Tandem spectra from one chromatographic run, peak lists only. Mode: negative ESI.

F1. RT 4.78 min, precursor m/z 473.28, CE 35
204.68 | 100 / 415.51 | 19 / 442.71 | 20 / 456.67 | 93 / 457.67 | 29

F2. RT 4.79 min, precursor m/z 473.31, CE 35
204.51 | 42 / 456.70 | 100 / 457.32 | 36

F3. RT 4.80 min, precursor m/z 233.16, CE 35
110.36 | 22 / 120.18 | 27 / 144.09 | 11 / 168.15 | 3 / 186.37 | 44 / 188.47 | 11 / 192.29 | 8 / 204.39 | 10 / 204.96 | 9 / 212.46 | 71 / 214.28 | 100 / 233.32 | 40

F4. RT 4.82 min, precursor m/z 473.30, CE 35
442.67 | 22 / 456.62 | 100 / 457.78 | 38

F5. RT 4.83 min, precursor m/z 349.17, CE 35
138.44 | 6 / 160.80 | 16 / 178.13 | 8 / 184.24 | 8 / 190.10 | 8 / 192.22 | 3 / 196.25 | 15 / 204.29 | 24 / 214.32 | 6 / 216.81 | 7 / 224.43 | 29 / 226.25 | 10 / 228.36 | 9 / 230.14 | 5 / 240.14 | 4 / 242.41 | 9 / 244.52 | 20 / 248.01 | 5 / 248.54 | 6 / 258.36 | 5 / 260.32 | 7 / 264.36 | 13 / 268.33 | 15 / 278.49 | 9 / 280.34 | 10 / 288.34 | 17 / 300.65 | 15 / 301.29 | 8 / 302.58 | 73 / 304.71 | 17 / 308.44 | 68 / 320.40 | 9 / 328.43 | 100 / 330.27 | 5

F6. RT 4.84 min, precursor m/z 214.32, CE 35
155.40 | 100 / 156.53 | 23 / 214.28 | 96

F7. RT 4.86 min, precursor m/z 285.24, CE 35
116.09 | 28 / 128.40 | 17 / 136.28 | 39 / 140.28 | 13 / 152.40 | 24 / 152.99 | 16 / 160.20 | 27 / 178.43 | 100 / 180.43 | 62 / 198.41 | 29 / 200.58 | 16 / 201.21 | 9 / 204.52 | 36 / 210.46 | 26 / 216.54 | 37 / 224.42 | 51 / 239.93 | 7 / 240.65 | 24 / 244.41 | 52 / 256.08 | 13 / 257.76 | 9 / 264.42 | 57 / 265.23 | 3

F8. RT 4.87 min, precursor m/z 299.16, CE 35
154.23 | 38 / 154.87 | 4 / 194.22 | 6 / 196.31 | 100 / 232.06 | 6 / 238.44 | 77

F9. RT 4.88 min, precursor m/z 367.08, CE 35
222.28 | 4 / 298.46 | 100 / 299.89 | 6 / 306.43 | 8 / 326.44 | 8 / 346.45 | 9

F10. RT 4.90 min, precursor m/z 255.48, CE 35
142.34 | 43 / 151.47 | 14 / 152.05 | 6 / 155.16 | 4 / 166.25 | 30 / 170.26 | 6 / 171.26 | 6 / 171.72 | 11 / 190.30 | 14 / 208.27 | 9 / 210.26 | 4 / 211.84 | 18 / 214.56 | 17 / 215.63 | 15 / 225.74 | 9 / 235.20 | 4 / 236.21 | 12 / 255.49 | 100

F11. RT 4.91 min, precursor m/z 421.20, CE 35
196.21 | 3 / 228.33 | 7 / 256.22 | 3 / 266.29 | 6 / 276.57 | 4 / 296.92 | 7 / 298.60 | 19 / 300.51 | 100 / 301.48 | 9 / 308.20 | 8 / 310.65 | 5 / 312.45 | 13 / 314.55 | 10 / 316.35 | 17 / 320.42 | 12 / 326.65 | 4 / 332.45 | 5 / 334.51 | 3 / 336.62 | 5 / 338.37 | 4 / 340.56 | 26 / 342.49 | 10 / 344.28 | 5 / 352.40 | 6 / 354.43 | 5 / 356.46 | 3 / 360.44 | 22 / 362.70 | 6 / 380.41 | 28 / 400.44 | 28 / 402.49 | 10 / 404.45 | 5

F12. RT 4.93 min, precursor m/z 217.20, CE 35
108.39 | 14 / 112.32 | 17 / 128.28 | 21 / 132.31 | 33 / 132.93 | 3 / 148.34 | 38 / 152.27 | 36 / 153.23 | 14 / 156.33 | 84 / 166.16 | 4 / 166.82 | 7 / 170.33 | 23 / 171.43 | 11 / 172.41 | 15 / 176.34 | 52 / 183.96 | 4 / 189.38 | 10 / 196.31 | 100 / 198.56 | 21 / 217.27 | 31

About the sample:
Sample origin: Mus musculus
Acquired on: ABI Sciex 5500 QTrap
Preparation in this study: Lens homogenized in PBS, chloroform/methanol extraction with NaCl phase separation, dried organic phase reconstituted in chloroform/methanol; reversed-phase C18 LC, negative mode on ABI Sciex 5500 QTrap (EMS with IDA, precursor scans).
Study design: Lipidomics of mouse embryonic lenses at E18.5 comparing Gpx4 knockout with wild type to test how GPX4 loss affects phospholipids and oxidized phospholipids. Four pooled lens samples per genotype were each acquired with three scan types.
Material: embryonic eye lens
Genotype: Gpx4 knockout
Time: embryonic day 18.5
Method: EMS with IDA, negative mode, C18
Study: Deficiency in glutathione peroxidase 4 (GPX4) results in abnormal lens development and newborn cataract
